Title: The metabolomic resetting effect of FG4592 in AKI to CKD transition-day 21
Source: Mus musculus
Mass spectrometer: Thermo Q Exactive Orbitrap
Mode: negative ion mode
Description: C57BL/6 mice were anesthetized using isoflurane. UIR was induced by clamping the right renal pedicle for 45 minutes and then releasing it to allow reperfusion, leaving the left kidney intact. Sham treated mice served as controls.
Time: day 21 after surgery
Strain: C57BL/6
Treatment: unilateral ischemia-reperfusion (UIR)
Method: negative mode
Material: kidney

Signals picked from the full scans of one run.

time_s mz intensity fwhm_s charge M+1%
167 152.001 4.4e4 10 - -
168 288.937 3.4e4 26 - -
168 194.914 2.6e4 8 - -
169 145.049 3.1e5 6 - -
169 130.982 2.0e5 10 - -
169 141.054 3.0e4 4 - -
169 196.909 5.5e4 56 - -
169 330.047 4.9e4 4 - -
169 363.189 2.8e4 4 - -
170 134.046 3.4e5 9 - -
170 245.125 2.9e4 2 - -
171 205.035 3.4e4 13 - -
171 286.003 2.0e5 3 1 11
171 144.065 1.9e5 7 - -
171 119.034 7.6e4 1 - -
171 215.103 3.8e4 3 - -
171 182.093 2.7e4 25 - -
171 116.070 5.7e5 9 - -
171 273.891 5.6e4 22 - -
171 248.023 5.5e4 3 - -
171 144.011 2.9e4 4 - -
172 137.023 2.4e5 4 - -
172 104.034 2.4e5 10 1 4
172 147.029 1.3e5 4 - -
173 117.018 2.4e5 14 - -
173 130.050 2.2e5 8 - -
173 126.030 1.3e5 21 - -
173 249.007 5.7e4 5 - -
174 374.019 3.4e4 5 - -
175 130.982 2.3e5 27 - -
175 236.056 3.1e4 4 - -
175 142.050 3.4e5 41 - -
175 337.089 4.2e4 7 - -
175 285.062 3.6e4 4 - -
176 274.094 3.6e5 6 1 13
176 144.065 2.5e5 4 - -
176 115.919 1.9e5 4 - -
177 122.023 4.8e5 42 - -
177 87.007 4.6e5 7 - -
177 112.984 4.5e5 15 - -
